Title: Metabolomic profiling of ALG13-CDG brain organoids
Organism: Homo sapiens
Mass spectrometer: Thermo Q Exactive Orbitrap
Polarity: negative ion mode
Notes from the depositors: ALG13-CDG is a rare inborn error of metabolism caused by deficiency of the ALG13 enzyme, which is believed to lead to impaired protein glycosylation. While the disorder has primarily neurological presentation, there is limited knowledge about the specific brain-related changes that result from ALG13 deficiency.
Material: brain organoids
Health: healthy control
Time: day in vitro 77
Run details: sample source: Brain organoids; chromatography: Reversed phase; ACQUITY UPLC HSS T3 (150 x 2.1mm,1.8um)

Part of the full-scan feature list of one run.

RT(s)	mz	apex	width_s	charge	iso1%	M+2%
1491	141.017	2.1e7	14	-	-	-
1492	87.045	2.1e7	5	-	-	-
1492	311.197	1.9e7	12	1	18	1
1493	156.103	7.4e7	11	-	-	-
1493	115.921	3.9e7	25	-	-	-
1494	87.045	2.1e7	5	-	-	-
1495	298.202	2.8e7	14	1	17	1
1497	130.944	1.8e7	3	-	-	-
1500	130.944	2.0e7	3	-	-	-
1501	141.092	1.8e7	4	-	-	-
1502	87.045	2.0e7	6	-	-	-
1504	141.092	5.2e7	3	-	-	-
1505	280.191	4.5e7	16	1	17	1
1505	87.045	2.0e7	2	-	-	-
1508	141.092	6.9e7	11	1	9	-
1512	130.944	1.8e7	39	-	-	-
1513	115.921	3.2e7	3	-	-	-
1517	141.017	2.2e7	9	-	-	-
1523	87.045	3.3e7	8	-	-	-
1526	240.160	1.3e8	11	1	14	1
1527	87.045	3.5e7	20	-	-	-
1531	141.092	1.9e7	5	-	-	-
1532	141.017	2.3e7	5	-	-	-
1534	342.228	2.0e7	15	1	20	2
1538	115.921	3.0e7	3	-	-	-
1547	282.207	2.7e7	26	1	17	1
1550	141.017	2.5e7	21	1	4	-
1550	87.045	2.1e7	2	-	-	-
1554	87.045	2.1e7	8	-	-	-
1555	115.921	4.1e7	16	-	-	-
1555	141.017	2.4e7	3	-	-	-
1559	115.921	3.5e7	21	-	-	-
1559	87.045	2.0e7	10	-	-	-
1559	130.944	1.8e7	20	-	-	-
1566	224.165	8.3e7	14	1	14	1
1566	385.270	3.2e7	12	1	22	2
1566	141.017	2.3e7	10	-	-	-
1569	87.045	1.9e7	4	-	-	-
1570	141.017	2.2e7	3	-	-	-
1577	198.186	3.6e7	11	1	13	1
1580	293.175	5.6e7	12	1	19	1
1580	87.045	2.0e7	3	-	-	-
1581	141.017	2.3e7	21	-	-	-
1583	115.921	3.4e7	10	-	-	-
1584	130.944	1.8e7	30	-	-	-
1586	343.259	2.3e7	15	1	20	1
1589	115.921	3.6e7	10	-	-	-
1592	399.322	2.1e7	17	1	23	3
1593	141.017	2.2e7	5	-	-	-
1596	115.921	3.1e7	3	-	-	-
1597	212.075	2.6e7	173	-	-	-
1597	87.045	2.1e7	25	-	-	-
1597	353.244	2.2e7	10	1	21	2
1599	348.265	4.5e7	13	1	21	2
1600	210.150	2.5e7	2	-	-	-
1601	280.191	4.5e7	17	1	17	-
1603	212.075	2.6e7	5	-	-	-
1603	141.017	2.1e7	9	-	-	-
1607	341.244	2.6e7	14	1	19	2
1609	212.075	2.6e7	8	-	-	-
1609	141.017	2.2e7	6	-	-	-
1609	87.045	2.0e7	5	-	-	-
1611	115.921	3.8e7	10	-	-	-
1613	130.944	1.9e7	25	-	-	-
1614	265.228	5.7e7	14	1	18	1
1614	87.045	2.1e7	5	-	-	-
1614	141.017	2.0e7	47	-	-	-
1617	87.045	2.1e7	3	-	-	-
1618	115.921	3.0e7	3	-	-	-
1619	268.191	1.8e7	16	1	16	-
1620	87.045	2.4e7	28	-	-	-
1620	367.259	2.4e8	11	1	23	2
1621	87.045	2.2e7	2	-	-	-
1623	157.123	2.2e7	3	-	-	-
1624	115.921	3.0e7	3	-	-	-
1625	157.123	3.3e7	10	1	9	-
1625	115.921	3.3e7	3	-	-	-
1626	87.045	2.1e7	2	-	-	-
1628	115.921	2.9e7	2	-	-	-
1631	115.921	3.2e7	3	-	-	-
1632	326.306	1.0e8	11	1	22	2
1633	280.191	2.2e7	19	1	18	-
1637	399.322	3.8e7	15	1	23	-
1637	115.921	3.8e7	11	-	-	-
1642	342.228	2.9e7	13	1	20	1
1643	115.921	3.3e7	4	-	-	-
1644	230.176	3.1e7	12	1	13	1
1646	130.944	2.1e7	15	-	-	-
1646	87.045	2.0e7	6	-	-	-
1650	115.921	3.6e7	7	-	-	-
1651	87.045	2.1e7	5	-	-	-
1651	130.944	2.0e7	7	1	1	-
1655	115.921	3.1e7	3	-	-	-
1659	115.921	3.2e7	5	-	-	-
1661	141.017	1.8e7	17	-	-	-
1663	326.306	4.2e7	14	1	21	-
1663	115.921	3.0e7	6	-	-	-
1665	282.207	1.0e8	11	1	17	1
1666	87.045	2.3e7	32	-	-	-
1666	312.217	1.8e7	16	1	18	1
1670	212.075	3.2e7	62	-	-	-
1671	115.921	3.1e7	7	-	-	-
1681	141.017	1.8e7	8	-	-	-
1683	212.075	3.2e7	8	-	-	-
1691	282.207	1.7e8	11	1	17	1
1691	342.228	7.7e7	11	1	20	2
1692	142.124	2.4e7	11	1	10	-
1692	87.045	2.0e7	9	-	-	-
1693	115.921	3.6e7	17	-	-	-
1696	284.223	2.4e7	16	1	16	-
1697	87.045	2.0e7	23	-	-	-
1703	115.921	3.0e7	10	-	-	-
1711	115.921	2.8e7	2	-	-	-
1712	115.921	2.8e7	3	-	-	-
1714	326.233	1.5e8	13	1	19	1
1714	115.921	2.9e7	3	-	-	-
1718	115.921	2.8e7	8	-	-	-
1720	265.148	6.8e7	10	1	13	5
1720	87.045	2.1e7	2	-	-	-
1723	87.045	2.0e7	12	-	-	-
1733	115.921	2.7e7	6	-	-	-
1733	297.152	1.9e7	11	1	17	4
1735	87.045	1.9e7	8	-	-	-
1745	87.045	1.9e7	6	-	-	-
1747	212.075	3.6e7	65	-	-	-
1749	212.075	3.6e7	2	-	-	-
1751	87.045	2.0e7	10	-	-	-
1754	115.921	2.5e7	2	-	-	-
1755	328.249	2.4e7	12	1	20	2
1756	115.921	2.9e7	3	-	-	-
1759	87.045	1.8e7	3	-	-	-
1760	311.168	3.5e7	11	1	18	4
1760	115.921	2.7e7	9	-	-	-
1764	212.075	3.7e7	17	-	-	-
1773	212.075	4.0e7	13	-	-	-
1773	87.045	1.9e7	12	-	-	-
1778	115.921	2.5e7	5	-	-	-
1780	115.921	2.3e7	3	-	-	-
1783	87.045	1.8e7	2	-	-	-
1784	212.075	3.9e7	5	-	-	-
1786	325.183	2.3e7	12	1	19	4
1789	87.045	1.8e7	6	-	-	-
1790	212.075	4.0e7	8	-	-	-
1793	344.243	2.5e7	12	1	20	-
1793	87.045	1.9e7	4	-	-	-
1795	212.075	4.0e7	6	-	-	-
1801	87.045	1.9e7	15	-	-	-
1805	115.921	2.3e7	8	-	-	-
1812	115.921	1.8e7	4	-	-	-
1813	400.306	2.4e7	10	1	24	3
1815	212.075	4.3e7	22	-	-	-
1816	115.921	2.0e7	6	-	-	-
1818	87.045	1.8e7	12	-	-	-
1823	87.045	1.8e7	5	-	-	-
1830	87.045	1.8e7	8	-	-	-
1830	212.075	4.6e7	12	-	-	-
1834	212.075	4.6e7	3	-	-	-
1838	212.075	4.8e7	11	-	-	-
1838	87.045	1.9e7	18	-	-	-
1854	212.075	4.7e7	10	-	-	-
1855	115.921	2.0e7	9	-	-	-
1859	212.075	4.8e7	4	-	-	-
1863	87.045	1.9e7	20	-	-	-
1865	438.359	4.1e7	12	1	28	4
1867	115.921	2.0e7	14	-	-	-
1870	427.390	2.3e7	10	1	27	3
1871	212.075	4.9e7	36	-	-	-
1873	115.921	2.2e7	5	-	-	-
1878	115.921	2.0e7	6	-	-	-
1883	87.045	1.8e7	23	-	-	-
1884	115.921	2.0e7	6	-	-	-
1890	115.921	1.9e7	12	-	-	-
1897	87.045	1.8e7	6	-	-	-
1902	212.075	5.0e7	6	-	-	-
1902	87.045	1.8e7	12	-	-	-
1909	212.075	5.0e7	3	-	-	-
1918	391.288	3.0e7	259	1	19	2
1922	115.921	2.1e7	21	-	-	-
1927	255.233	1.2e8	12	1	17	1
1928	115.921	1.8e7	2	-	-	-
1931	115.921	2.0e7	4	-	-	-
1943	87.045	1.8e7	34	-	-	-
1944	115.921	2.1e7	13	-	-	-
1959	212.075	5.6e7	60	-	-	-
1983	212.075	5.7e7	4	-	-	-
1997	212.075	5.8e7	14	-	-	-
2005	212.075	5.9e7	12	1	11	5
2013	212.075	5.9e7	15	-	-	-
2021	283.264	1.9e7	14	1	20	2
2038	212.075	5.7e7	14	-	-	-
2053	141.017	2.1e7	2	-	-	-
2057	141.017	2.7e7	5	-	-	-
2057	115.921	2.2e7	6	-	-	-
2060	141.017	3.5e7	4	-	-	-
2066	141.017	5.3e7	3	-	-	-
2070	115.921	2.7e7	15	-	-	-
2070	141.017	7.7e7	2	-	-	-
2073	115.921	2.7e7	2	-	-	-
2074	141.017	1.2e8	7	-	-	-
2077	223.020	3.0e7	7	-	-	-
2080	141.017	1.6e8	6	1	4	1
2080	115.921	2.3e7	5	-	-	-
2080	223.020	3.3e7	5	1	7	-
2081	305.022	3.2e7	18	1	9	2
2082	141.017	1.6e8	2	-	-	-
2084	141.017	1.6e8	8	-	-	-
2084	115.921	2.3e7	7	-	-	-
2088	115.921	2.0e7	4	-	-	-
2095	115.921	1.9e7	6	-	-	-
2095	141.017	1.1e8	5	-	-	-
2098	141.017	8.3e7	2	-	-	-
2115	232.975	3.2e7	29	1	6	1
2116	217.003	1.9e7	37	1	6	-
2125	141.017	2.7e7	4	-	-	-
2128	141.017	3.1e7	6	-	-	-
2135	141.017	2.5e7	7	-	-	-
2140	141.017	2.4e7	2	-	-	-
2158	235.974	2.8e7	76	-	-	-
2158	141.017	2.1e7	13	-	-	-
2200	235.974	2.8e7	15	-	-	-
